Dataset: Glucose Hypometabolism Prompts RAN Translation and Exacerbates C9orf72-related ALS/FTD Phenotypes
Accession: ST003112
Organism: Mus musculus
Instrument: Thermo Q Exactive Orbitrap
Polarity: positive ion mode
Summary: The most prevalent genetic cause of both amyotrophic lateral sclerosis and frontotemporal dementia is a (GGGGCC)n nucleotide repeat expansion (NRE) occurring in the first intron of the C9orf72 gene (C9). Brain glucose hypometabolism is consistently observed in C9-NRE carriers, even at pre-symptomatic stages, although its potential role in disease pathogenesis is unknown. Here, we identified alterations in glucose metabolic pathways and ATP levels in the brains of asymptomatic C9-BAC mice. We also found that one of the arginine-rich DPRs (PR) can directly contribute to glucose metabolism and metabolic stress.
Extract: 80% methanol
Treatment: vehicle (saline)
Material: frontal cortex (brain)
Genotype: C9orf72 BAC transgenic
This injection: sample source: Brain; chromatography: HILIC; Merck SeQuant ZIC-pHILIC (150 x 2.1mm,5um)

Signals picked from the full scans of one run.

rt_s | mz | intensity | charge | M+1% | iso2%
562 | 227.060 | 1.8e4 | - | - | -
562 | 201.086 | 1.8e4 | - | - | -
562 | 241.079 | 1.8e4 | - | - | -
562 | 108.044 | 1.8e4 | - | - | -
562 | 126.021 | 1.8e4 | - | - | -
562 | 247.128 | 1.7e4 | - | - | -
562 | 377.228 | 1.6e4 | - | - | -
562 | 189.134 | 1.6e4 | - | - | -
564 | 263.073 | 1.9e5 | 1 | 9 | -
564 | 207.123 | 1.3e5 | - | - | -
564 | 233.149 | 1.1e5 | - | - | -
564 | 198.974 | 6.9e4 | - | - | -
564 | 231.144 | 6.8e4 | - | - | -
564 | 235.912 | 5.2e4 | - | - | -
564 | 276.191 | 4.7e4 | - | - | -
564 | 239.138 | 3.7e4 | - | - | -
564 | 168.076 | 3.5e4 | - | - | -
564 | 290.268 | 2.7e4 | - | - | -
564 | 153.066 | 2.6e4 | - | - | -
564 | 198.088 | 2.5e4 | - | - | -
564 | 240.000 | 2.0e4 | - | - | -
564 | 216.079 | 1.8e4 | - | - | -
564 | 178.035 | 1.7e4 | - | - | -
564 | 85.076 | 1.5e4 | - | - | -
564 | 151.061 | 1.5e4 | - | - | -
565 | 198.042 | 1.2e5 | - | - | -
565 | 290.159 | 9.2e4 | - | - | -
565 | 243.108 | 7.5e4 | - | - | -
565 | 113.071 | 7.3e4 | - | - | -
565 | 262.127 | 6.6e4 | - | - | -
565 | 149.071 | 6.5e4 | - | - | -
565 | 155.010 | 5.3e4 | - | - | -
565 | 270.147 | 5.1e4 | - | - | -
565 | 114.055 | 4.7e4 | - | - | -
565 | 145.097 | 4.2e4 | - | - | -
565 | 194.084 | 3.2e4 | - | - | -
565 | 212.148 | 2.9e4 | - | - | -
565 | 186.112 | 2.3e4 | - | - | -
565 | 156.065 | 2.3e4 | - | - | -
565 | 234.169 | 2.3e4 | - | - | -
565 | 129.146 | 2.2e4 | - | - | -
565 | 220.024 | 2.2e4 | - | - | -
565 | 98.071 | 2.1e4 | - | - | -
565 | 211.107 | 2.1e4 | - | - | -
566 | 203.138 | 1.4e5 | - | - | -
566 | 214.090 | 9.6e4 | - | - | -
566 | 166.097 | 9.0e4 | - | - | -
566 | 250.050 | 3.5e4 | - | - | -
566 | 327.007 | 3.4e4 | - | - | -
566 | 308.090 | 3.3e4 | - | - | -
566 | 115.063 | 2.4e4 | - | - | -
567 | 384.064 | 1.5e5 | - | - | -
567 | 362.093 | 1.0e5 | - | - | -
567 | 198.112 | 8.0e4 | - | - | -
567 | 340.099 | 7.0e4 | - | - | -
567 | 151.086 | 6.7e4 | - | - | -
567 | 491.178 | 4.3e4 | - | - | -
569 | 215.157 | 2.4e5 | - | - | -
569 | 210.053 | 1.7e5 | - | - | -
569 | 356.077 | 1.2e5 | - | - | -
569 | 235.024 | 9.8e4 | - | - | -
569 | 241.129 | 8.9e4 | - | - | -
570 | 786.160 | 8.3e4 | - | - | -
570 | 277.083 | 8.3e4 | - | - | -
571 | 176.040 | 1.4e5 | - | - | -
571 | 316.162 | 1.0e5 | - | - | -
571 | 361.086 | 5.6e4 | - | - | -
572 | 668.261 | 2.5e5 | - | - | -
572 | 646.279 | 2.4e5 | - | - | -
572 | 284.105 | 2.2e5 | - | - | -
572 | 259.106 | 1.8e5 | - | - | -
572 | 184.073 | 1.7e5 | - | - | -
575 | 673.297 | 1.8e5 | - | - | -
575 | 131.162 | 1.2e5 | - | - | -
575 | 271.070 | 1.1e5 | - | - | -
576 | 87.078 | 2.6e5 | - | - | -
576 | 135.083 | 1.9e5 | - | - | -
576 | 133.071 | 1.2e5 | - | - | -
578 | 679.336 | 9.4e4 | - | - | -
578 | 230.044 | 5.2e4 | - | - | -
580 | 87.055 | 3.6e4 | - | - | -
581 | 72.055 | 2.7e5 | - | - | -
581 | 798.410 | 1.4e5 | - | - | -
581 | 159.157 | 1.2e5 | - | - | -
581 | 732.876 | 1.1e5 | - | - | -
582 | 177.074 | 1.2e5 | - | - | -
583 | 249.155 | 2.7e5 | - | - | -
583 | 255.144 | 1.7e5 | - | - | -
583 | 115.094 | 1.4e5 | - | - | -
584 | 168.076 | 1.6e5 | - | - | -
584 | 286.130 | 1.0e5 | - | - | -
586 | 115.063 | 1.1e5 | - | - | -
587 | 115.069 | 2.7e5 | - | - | -
587 | 132.097 | 2.2e5 | - | - | -
587 | 185.164 | 1.4e5 | - | - | -
587 | 124.058 | 1.0e5 | - | - | -
588 | 107.070 | 2.5e5 | - | - | -
588 | 87.078 | 2.3e5 | - | - | -
588 | 162.112 | 1.1e5 | - | - | -
588 | 170.096 | 9.5e4 | - | - | -
588 | 438.177 | 5.4e4 | - | - | -
589 | 91.058 | 2.7e5 | - | - | -
589 | 210.053 | 1.6e5 | - | - | -
589 | 114.055 | 5.4e4 | - | - | -
589 | 295.098 | 3.2e4 | - | - | -
591 | 74.060 | 2.4e5 | - | - | -
591 | 176.040 | 2.3e5 | - | - | -
591 | 166.097 | 1.1e5 | - | - | -
591 | 112.075 | 7.5e4 | - | - | -
591 | 232.091 | 4.7e4 | - | - | -
592 | 132.045 | 2.4e5 | - | - | -
592 | 119.089 | 1.0e5 | - | - | -
592 | 182.031 | 7.9e4 | - | - | -
592 | 124.039 | 7.3e4 | - | - | -
592 | 91.052 | 3.8e4 | - | - | -
593 | 164.029 | 2.1e5 | - | - | -
593 | 252.077 | 1.3e5 | - | - | -
593 | 231.098 | 9.9e4 | - | - | -
593 | 277.161 | 6.0e4 | - | - | -
594 | 87.079 | 1.3e5 | - | - | -
595 | 236.112 | 2.1e5 | - | - | -
595 | 178.058 | 1.8e5 | - | - | -
597 | 133.061 | 1.4e5 | - | - | -
597 | 140.001 | 9.7e4 | - | - | -
597 | 329.004 | 5.7e4 | - | - | -
597 | 290.268 | 4.8e4 | - | - | -
597 | 126.091 | 4.3e4 | - | - | -
597 | 393.296 | 2.5e4 | - | - | -
598 | 126.055 | 2.3e5 | - | - | -
598 | 234.076 | 2.0e5 | 1 | 12 | -
598 | 245.106 | 1.8e5 | 1 | 8 | -
598 | 128.081 | 7.7e4 | - | - | -
598 | 106.086 | 7.5e4 | - | - | -
598 | 200.040 | 6.0e4 | - | - | -
598 | 218.101 | 4.5e4 | - | - | -
599 | 103.086 | 9.3e4 | - | - | -
599 | 225.071 | 5.6e4 | - | - | -
599 | 193.143 | 5.0e4 | - | - | -
599 | 157.133 | 4.7e4 | - | - | -
599 | 198.042 | 4.0e4 | - | - | -
600 | 175.107 | 9.7e4 | - | - | -
600 | 72.081 | 5.7e4 | - | - | -
600 | 166.051 | 4.2e4 | - | - | -
600 | 117.066 | 3.7e4 | - | - | -
600 | 199.038 | 3.6e4 | - | - | -
600 | 184.090 | 3.0e4 | - | - | -
602 | 139.086 | 5.7e4 | - | - | -
602 | 322.909 | 5.2e4 | - | - | -
602 | 133.104 | 5.1e4 | - | - | -
602 | 235.024 | 4.5e4 | - | - | -
602 | 144.138 | 4.1e4 | - | - | -
602 | 168.065 | 4.0e4 | - | - | -
602 | 207.079 | 3.7e4 | - | - | -
603 | 157.073 | 1.1e5 | - | - | -
603 | 222.004 | 6.9e4 | - | - | -
603 | 156.070 | 6.1e4 | - | - | -
603 | 193.081 | 5.2e4 | - | - | -
603 | 102.066 | 5.0e4 | - | - | -
603 | 169.097 | 4.8e4 | - | - | -
603 | 354.284 | 3.2e4 | - | - | -
603 | 127.058 | 2.5e4 | - | - | -
603 | 342.138 | 1.5e4 | - | - | -
603 | 210.169 | 1.4e4 | - | - | -
604 | 110.027 | 2.5e5 | - | - | -
604 | 176.091 | 1.6e5 | - | - | -
604 | 128.953 | 1.4e5 | - | - | -
604 | 279.117 | 8.2e4 | - | - | -
604 | 194.102 | 8.1e4 | - | - | -
604 | 268.103 | 5.0e4 | - | - | -
604 | 125.107 | 4.1e4 | - | - | -
604 | 400.243 | 4.0e4 | - | - | -
604 | 327.007 | 3.9e4 | - | - | -
604 | 190.107 | 3.8e4 | - | - | -
604 | 230.139 | 3.8e4 | - | - | -
604 | 84.057 | 3.7e4 | - | - | -
604 | 216.160 | 3.6e4 | - | - | -
604 | 137.107 | 3.5e4 | - | - | -
604 | 75.100 | 3.0e4 | - | - | -
604 | 224.185 | 2.7e4 | - | - | -
604 | 180.101 | 2.5e4 | - | - | -
604 | 165.065 | 2.5e4 | - | - | -
604 | 113.090 | 2.4e4 | - | - | -
604 | 758.217 | 2.2e4 | - | - | -
604 | 234.053 | 1.5e4 | - | - | -
605 | 269.039 | 1.4e5 | - | - | -
605 | 291.020 | 7.2e4 | - | - | -
605 | 100.112 | 5.2e4 | - | - | -
605 | 179.063 | 5.1e4 | - | - | -
605 | 137.064 | 4.7e4 | - | - | -
605 | 185.114 | 4.4e4 | - | - | -
605 | 223.058 | 4.2e4 | - | - | -
605 | 173.078 | 4.0e4 | - | - | -
605 | 259.024 | 3.9e4 | - | - | -
605 | 180.044 | 3.5e4 | - | - | -
605 | 228.195 | 3.3e4 | - | - | -
605 | 537.163 | 3.3e4 | - | - | -
605 | 136.021 | 2.6e4 | - | - | -
605 | 129.146 | 2.4e4 | - | - | -
605 | 684.199 | 2.4e4 | - | - | -
605 | 232.169 | 2.2e4 | - | - | -
605 | 154.086 | 2.0e4 | - | - | -
605 | 76.075 | 1.4e4 | - | - | -
607 | 120.101 | 6.7e4 | - | - | -
607 | 233.914 | 5.4e4 | - | - | -
607 | 259.091 | 5.1e4 | - | - | -
607 | 239.138 | 4.8e4 | - | - | -
607 | 131.117 | 4.7e4 | - | - | -
607 | 536.163 | 4.5e4 | - | - | -
607 | 146.081 | 4.3e4 | - | - | -
607 | 185.091 | 4.2e4 | - | - | -
607 | 123.091 | 4.0e4 | - | - | -
607 | 152.081 | 4.0e4 | - | - | -
607 | 108.068 | 3.5e4 | - | - | -
607 | 204.122 | 2.8e4 | - | - | -
607 | 377.227 | 2.4e4 | - | - | -
608 | 191.040 | 2.8e5 | - | - | -
608 | 169.985 | 2.0e5 | - | - | -
608 | 165.113 | 6.7e4 | - | - | -
608 | 213.123 | 5.4e4 | - | - | -
608 | 156.138 | 5.4e4 | - | - | -
608 | 109.076 | 5.1e4 | - | - | -
608 | 235.912 | 4.8e4 | - | - | -
608 | 161.117 | 4.5e4 | - | - | -
608 | 228.231 | 4.0e4 | - | - | -
608 | 392.286 | 3.9e4 | - | - | -
608 | 279.100 | 3.4e4 | - | - | -
608 | 181.097 | 3.2e4 | - | - | -
608 | 204.994 | 2.9e4 | - | - | -
608 | 360.148 | 2.4e4 | - | - | -
609 | 111.055 | 1.9e5 | - | - | -
609 | 315.126 | 1.6e5 | - | - | -
609 | 316.053 | 1.4e5 | - | - | -
609 | 441.068 | 1.3e5 | - | - | -
609 | 151.047 | 1.2e5 | - | - | -
609 | 278.124 | 9.2e4 | - | - | -
609 | 211.012 | 7.8e4 | - | - | -
609 | 365.104 | 7.1e4 | - | - | -
609 | 152.031 | 6.7e4 | - | - | -
609 | 144.065 | 6.0e4 | - | - | -
609 | 246.180 | 5.9e4 | - | - | -
609 | 322.105 | 4.9e4 | - | - | -
609 | 207.158 | 4.4e4 | - | - | -
609 | 113.107 | 4.3e4 | - | - | -
609 | 97.039 | 4.0e4 | - | - | -
609 | 124.112 | 3.9e4 | - | - | -
609 | 165.136 | 2.9e4 | - | - | -
609 | 231.133 | 2.6e4 | - | - | -
609 | 230.230 | 1.5e4 | - | - | -
610 | 110.071 | 2.4e5 | - | - | -
610 | 184.096 | 2.4e5 | - | - | -
610 | 367.148 | 1.6e5 | 1 | 9 | -
610 | 161.092 | 8.0e4 | - | - | -
610 | 163.053 | 7.2e4 | - | - | -
610 | 565.154 | 6.9e4 | - | - | -
610 | 420.013 | 6.9e4 | - | - | -
610 | 294.072 | 6.7e4 | - | - | -
610 | 120.055 | 5.5e4 | - | - | -
610 | 153.065 | 5.0e4 | - | - | -
610 | 304.174 | 4.9e4 | - | - | -
610 | 191.163 | 3.0e4 | - | - | -
610 | 94.065 | 2.2e4 | - | - | -
612 | 345.077 | 2.0e5 | - | - | -
612 | 148.060 | 7.9e4 | - | - | -
612 | 117.102 | 7.6e4 | - | - | -
612 | 158.081 | 6.7e4 | - | - | -
612 | 136.112 | 5.4e4 | - | - | -
613 | 358.163 | 2.1e5 | - | - | -
613 | 190.118 | 1.3e5 | - | - | -
613 | 815.181 | 1.1e5 | - | - | -
613 | 112.039 | 7.7e4 | - | - | -
613 | 94.052 | 7.7e4 | - | - | -
613 | 169.079 | 7.2e4 | - | - | -
613 | 155.117 | 7.1e4 | - | - | -
613 | 110.060 | 6.9e4 | - | - | -
613 | 198.168 | 6.4e4 | - | - | -
614 | 108.011 | 2.6e5 | - | - | -
614 | 126.015 | 2.3e5 | - | - | -
614 | 668.187 | 1.4e5 | - | - | -
614 | 267.075 | 7.3e4 | - | - | -
615 | 126.012 | 1.8e5 | - | - | -
615 | 173.092 | 7.8e4 | - | - | -
615 | 106.077 | 7.7e4 | - | - | -
615 | 87.041 | 7.5e4 | - | - | -
615 | 89.048 | 4.8e4 | - | - | -
616 | 129.073 | 2.3e5 | - | - | -
616 | 104.078 | 2.0e5 | - | - | -
616 | 104.077 | 1.8e5 | - | - | -
616 | 544.101 | 1.6e5 | - | - | -
616 | 207.123 | 1.6e5 | - | - | -
616 | 419.086 | 1.5e5 | - | - | -
616 | 126.034 | 1.4e5 | - | - | -
616 | 146.165 | 1.2e5 | - | - | -
616 | 85.047 | 5.4e4 | - | - | -
616 | 215.069 | 4.7e4 | - | - | -
616 | 310.037 | 3.4e4 | - | - | -
616 | 75.031 | 2.9e4 | - | - | -
618 | 543.173 | 2.8e5 | 1 | 29 | -
618 | 102.055 | 2.7e5 | - | - | -
618 | 131.047 | 2.6e5 | - | - | -
618 | 126.029 | 2.1e5 | - | - | -
618 | 80.049 | 1.8e5 | - | - | -
618 | 372.317 | 1.7e5 | - | - | -
618 | 126.012 | 1.4e5 | - | - | -
618 | 241.226 | 1.3e5 | - | - | -
618 | 149.037 | 1.1e5 | - | - | -
618 | 163.977 | 9.0e4 | - | - | -
619 | 500.167 | 2.5e5 | - | - | -
619 | 897.160 | 2.3e5 | - | - | -
619 | 82.065 | 1.4e5 | - | - | -
619 | 252.034 | 1.2e5 | - | - | -
619 | 247.096 | 1.1e5 | - | - | -
619 | 793.200 | 1.1e5 | - | - | -
619 | 625.181 | 9.3e4 | - | - | -
619 | 144.045 | 8.0e4 | - | - | -
620 | 518.091 | 2.5e5 | - | - | -
620 | 393.076 | 2.2e5 | - | - | -
620 | 729.140 | 1.5e5 | - | - | -
620 | 168.045 | 1.1e5 | - | - | -
620 | 250.139 | 7.8e4 | - | - | -
620 | 80.964 | 7.6e4 | - | - | -
620 | 354.098 | 5.2e4 | - | - | -
620 | 854.154 | 4.4e4 | - | - | -
620 | 172.073 | 4.3e4 | - | - | -
620 | 330.009 | 3.3e4 | - | - | -
621 | 626.078 | 2.5e5 | 1 | 13 | 17
621 | 207.018 | 1.7e5 | - | - | -
621 | 104.099 | 1.0e5 | - | - | -
621 | 209.016 | 9.4e4 | - | - | -
621 | 147.115 | 9.2e4 | - | - | -
621 | 86.057 | 8.8e4 | - | - | -
621 | 273.017 | 8.4e4 | - | - | -
621 | 130.060 | 7.4e4 | - | - | -
621 | 316.161 | 7.3e4 | - | - | -
621 | 104.094 | 7.3e4 | - | - | -
621 | 104.048 | 4.9e4 | - | - | -
621 | 343.163 | 2.3e4 | - | - | -
622 | 104.082 | 1.8e5 | - | - | -
622 | 104.059 | 1.8e5 | - | - | -
622 | 147.096 | 1.6e5 | - | - | -
622 | 202.122 | 1.4e5 | - | - | -
622 | 126.008 | 1.4e5 | - | - | -
622 | 126.037 | 1.3e5 | - | - | -
622 | 168.048 | 1.1e5 | - | - | -
622 | 144.048 | 7.3e4 | - | - | -
622 | 130.058 | 7.2e4 | - | - | -
622 | 230.043 | 6.6e4 | - | - | -
622 | 456.180 | 3.9e4 | - | - | -
623 | 189.030 | 1.8e5 | - | - | -
623 | 241.049 | 1.3e5 | - | - | -
623 | 104.061 | 1.1e5 | - | - | -
623 | 246.021 | 1.0e5 | - | - | -
623 | 109.076 | 6.9e4 | - | - | -
625 | 176.091 | 2.1e5 | - | - | -
625 | 398.032 | 1.9e5 | - | - | -
625 | 810.128 | 7.8e4 | - | - | -
625 | 104.043 | 6.8e4 | - | - | -
625 | 207.158 | 6.6e4 | - | - | -
625 | 75.100 | 2.1e4 | - | - | -
626 | 107.070 | 2.6e5 | - | - | -
626 | 229.227 | 2.2e5 | - | - | -
626 | 384.088 | 1.5e5 | - | - | -
626 | 413.175 | 1.1e5 | - | - | -
626 | 794.127 | 7.6e4 | - | - | -
626 | 348.069 | 6.5e4 | - | - | -
626 | 126.091 | 6.3e4 | - | - | -
626 | 82.048 | 5.2e4 | - | - | -
626 | 290.134 | 5.1e4 | - | - | -
626 | 648.060 | 4.7e4 | - | - | -
627 | 773.074 | 1.9e5 | 1 | 26 | 30
627 | 132.071 | 1.4e5 | - | - | -
627 | 174.127 | 9.2e4 | - | - | -
627 | 536.163 | 5.8e4 | - | - | -
627 | 127.061 | 5.6e4 | - | - | -
627 | 88.112 | 5.2e4 | - | - | -
627 | 137.107 | 4.2e4 | - | - | -
628 | 523.046 | 2.4e5 | - | - | -
628 | 201.015 | 9.2e4 | - | - | -
628 | 140.001 | 6.1e4 | - | - | -
628 | 228.231 | 5.1e4 | - | - | -
628 | 132.065 | 5.1e4 | - | - | -
628 | 225.053 | 5.0e4 | - | - | -
628 | 102.066 | 5.0e4 | - | - | -
628 | 223.057 | 4.9e4 | - | - | -
628 | 240.053 | 4.0e4 | - | - | -
628 | 435.126 | 3.6e4 | - | - | -
628 | 98.060 | 2.7e4 | - | - | -
630 | 332.094 | 1.7e5 | - | - | -
630 | 165.113 | 5.4e4 | - | - | -
630 | 182.047 | 5.3e4 | - | - | -
630 | 205.118 | 5.0e4 | - | - | -
630 | 258.063 | 4.9e4 | - | - | -
630 | 115.063 | 4.1e4 | - | - | -
630 | 161.117 | 4.0e4 | - | - | -
630 | 180.101 | 3.6e4 | - | - | -
630 | 474.377 | 2.9e4 | - | - | -
630 | 100.039 | 2.7e4 | - | - | -
630 | 294.072 | 2.7e4 | - | - | -
630 | 213.159 | 2.3e4 | - | - | -
630 | 188.127 | 1.7e4 | - | - | -
631 | 147.066 | 8.5e4 | - | - | -
